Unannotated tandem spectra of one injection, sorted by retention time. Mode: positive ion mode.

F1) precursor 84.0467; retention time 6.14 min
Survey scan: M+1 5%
strong (>30%): 42.037 56.052 84.048
medium (5-30%): 40.919 41.040 43.020 43.934 44.052 44.904 47.027 53.004 54.035 55.020 63.930 66.036 67.043 72.992 80.873

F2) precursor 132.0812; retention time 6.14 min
strong (>30%): 44.050 68.051 86.061
medium (5-30%): 41.041 43.030 56.050 57.058 58.066 62.930 69.072 84.048 87.080 90.057
weak (<5%): 42.036 45.017 55.056 85.051 90.886

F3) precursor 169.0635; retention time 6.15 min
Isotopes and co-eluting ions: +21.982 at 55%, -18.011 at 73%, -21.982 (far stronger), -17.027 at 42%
strong (>30%): 96.047 134.063
medium (5-30%): 44.011 62.930 68.051 69.047 70.030 79.061 81.073 82.020 83.091 95.066 98.047 99.957 100.122 106.067 124.078 152.075

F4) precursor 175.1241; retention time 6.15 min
strong (>30%): 67.055 70.067 84.083
medium (5-30%): 42.034 56.051 60.056 74.027 88.042 101.023 147.027
weak (<5%): 41.040 44.049 57.073 86.009 99.011 111.057 112.076 116.076

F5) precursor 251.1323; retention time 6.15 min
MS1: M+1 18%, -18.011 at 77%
strong (>30%): 84.047 130.052 196.968 223.986
medium (5-30%): 59.050 69.034 85.027 87.047 96.048 98.061 104.074 105.003 114.056 124.080 128.070 142.043 152.076 170.084

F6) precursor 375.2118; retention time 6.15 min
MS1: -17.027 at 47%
strong (>30%): 60.045 70.070 104.054 115.086 116.076 133.100 158.093 172.119 173.100 189.132 219.999 258.116 332.131 345.204 375.207
medium (5-30%): 127.094 129.106 130.055

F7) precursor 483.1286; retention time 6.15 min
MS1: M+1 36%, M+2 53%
strong (>30%): 483.128
medium (5-30%): 81.972 100.050 104.112 115.103 147.105 158.100 208.000 238.048 239.816 246.121 258.126 280.099 297.188 333.179 357.192 363.059 375.223

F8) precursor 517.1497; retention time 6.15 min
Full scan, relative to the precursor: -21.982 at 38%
strong (>30%): 280.101
medium (5-30%): 104.111 221.024 517.149

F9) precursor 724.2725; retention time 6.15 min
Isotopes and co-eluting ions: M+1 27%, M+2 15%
strong (>30%): 280.101
medium (5-30%): 104.110
weak (<5%): 221.036 499.711 517.136

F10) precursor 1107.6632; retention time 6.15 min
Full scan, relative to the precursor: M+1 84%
strong (>30%): 1107.663
medium (5-30%): 280.108
weak (<5%): 66.049 171.985 172.846 221.017 277.806 296.077 332.412 386.222 406.822 457.147 486.851 495.548 504.400 618.383 662.814 724.319

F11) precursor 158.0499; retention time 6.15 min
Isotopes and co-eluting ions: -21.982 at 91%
strong (>30%): 43.019 60.048 70.030 71.016 72.083 82.059 83.064 88.041 93.043 95.054 98.029 99.011 110.078 111.078 112.082
medium (5-30%): 41.041 42.036 68.049

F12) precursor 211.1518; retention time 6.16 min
strong (>30%): 84.082 96.084 98.103 110.100 122.101 152.135
medium (5-30%): 43.019 58.066 70.063 72.083 102.059 108.046 123.092 124.114 137.109 139.132 154.092 167.161

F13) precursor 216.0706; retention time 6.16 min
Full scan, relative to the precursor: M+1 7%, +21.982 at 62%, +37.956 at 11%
strong (>30%): 44.051
weak (<5%): 98.988

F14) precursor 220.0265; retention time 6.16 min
strong (>30%): 44.051 62.983 74.063 84.047 98.986 138.057
medium (5-30%): 45.038 45.994 52.994 55.018 56.054 57.033 58.065 62.062 73.034 80.976 101.027 156.074

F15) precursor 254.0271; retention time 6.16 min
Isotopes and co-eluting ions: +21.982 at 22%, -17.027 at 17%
strong (>30%): 70.067 118.928 136.934 161.969 192.959 197.991 209.161
medium (5-30%): 44.956 58.036 59.049 83.979 84.086 88.024 98.976 100.932 102.088 107.077 116.053

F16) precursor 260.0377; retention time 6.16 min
strong (>30%): 86.099 104.110 127.007
medium (5-30%): 60.083 87.103 88.104 98.976 105.111 106.114 125.002 167.987 184.082 186.080 198.977
weak (<5%): 45.036 71.075 126.013 166.078

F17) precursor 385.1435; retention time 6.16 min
strong (>30%): 134.029 136.069
medium (5-30%): 88.028 97.041 116.076 155.084 158.098 175.127 250.090 266.105 326.012
weak (<5%): 46.972 60.927 70.066 86.099 102.053 104.110 130.053

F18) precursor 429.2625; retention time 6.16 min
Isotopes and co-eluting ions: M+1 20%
strong (>30%): 170.018 429.262
medium (5-30%): 46.069 70.066 116.070 136.062 210.974 254.026 255.151 267.999 308.983 311.999 314.192 324.033 332.213 342.184 368.019 386.034

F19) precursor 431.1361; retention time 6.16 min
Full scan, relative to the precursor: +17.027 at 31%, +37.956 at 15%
strong (>30%): 44.051 62.062 198.058 216.071
medium (5-30%): 173.031
weak (<5%): 429.268

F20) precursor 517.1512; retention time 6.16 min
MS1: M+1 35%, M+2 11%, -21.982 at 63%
strong (>30%): 216.073 280.099
medium (5-30%): 62.064 86.099 104.112 198.060 221.030 258.123 260.037 314.180 397.281 517.158
weak (<5%): 44.051 71.951 173.017 197.102 205.928 216.987

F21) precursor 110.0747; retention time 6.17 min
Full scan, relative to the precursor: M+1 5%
strong (>30%): 56.051 66.037 81.046 82.054 83.063 93.049 110.075
medium (5-30%): 42.035 49.061 69.048
weak (<5%): 43.045 45.942 46.963 52.947 54.038 59.061 95.056 97.943

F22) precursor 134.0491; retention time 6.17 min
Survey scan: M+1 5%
strong (>30%): 43.019 70.031 74.026
medium (5-30%): 44.051 46.031 56.052 82.054 83.066 88.045 110.072
weak (<5%): 42.034 57.036 64.936 66.036 71.050 75.029 93.047 94.123

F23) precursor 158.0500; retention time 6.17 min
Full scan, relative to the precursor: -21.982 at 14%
strong (>30%): 43.018 60.045 70.030 83.063 88.042 99.015 110.078
medium (5-30%): 53.005 56.051 71.017 74.028 82.054 84.065 93.049 95.058 98.028 111.081 112.080

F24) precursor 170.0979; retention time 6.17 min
strong (>30%): 83.062 96.070 124.091
medium (5-30%): 56.050 68.050 81.048 95.062 97.078 109.080
weak (<5%): 107.064 125.076

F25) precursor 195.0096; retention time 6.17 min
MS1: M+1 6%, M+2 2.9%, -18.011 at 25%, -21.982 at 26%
strong (>30%): 83.062 96.069 124.091
medium (5-30%): 53.027 56.050 68.053 77.041 81.049 89.046 95.066 97.085 99.084 104.056 109.079 115.091 126.044 126.890 132.045

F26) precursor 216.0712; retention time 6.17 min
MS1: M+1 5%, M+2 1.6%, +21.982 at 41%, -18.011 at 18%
strong (>30%): 44.051
weak (<5%): 98.987

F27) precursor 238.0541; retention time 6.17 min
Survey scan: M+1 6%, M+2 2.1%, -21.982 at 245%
strong (>30%): 195.010
medium (5-30%): 44.051 98.986 115.041 120.967 177.001
weak (<5%): 62.062 146.005

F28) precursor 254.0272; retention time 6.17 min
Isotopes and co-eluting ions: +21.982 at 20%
strong (>30%): 136.934 161.969 195.010
medium (5-30%): 58.998 71.018 73.031 74.027 88.040 96.081 107.035 115.041 118.926 139.985 148.024 152.953 154.944 176.999 192.965

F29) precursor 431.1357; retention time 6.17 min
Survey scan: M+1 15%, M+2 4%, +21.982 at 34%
strong (>30%): 44.051 62.062 198.060 216.071
medium (5-30%): 173.026

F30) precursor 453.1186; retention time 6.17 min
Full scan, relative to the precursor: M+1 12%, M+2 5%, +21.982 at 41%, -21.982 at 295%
strong (>30%): 195.008 238.054
medium (5-30%): 177.001 216.066
weak (<5%): 198.056

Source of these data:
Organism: Homo sapiens
Instrument: ABI Sciex 6600 TripleTOF
Material: breast cancer cells
Genotype: wild type
Strain: MCF-7
This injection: chromatography: Reversed phase; ACQUITY UPLC BEH Amide (100 x 2.1mm,1.7um)
Dataset: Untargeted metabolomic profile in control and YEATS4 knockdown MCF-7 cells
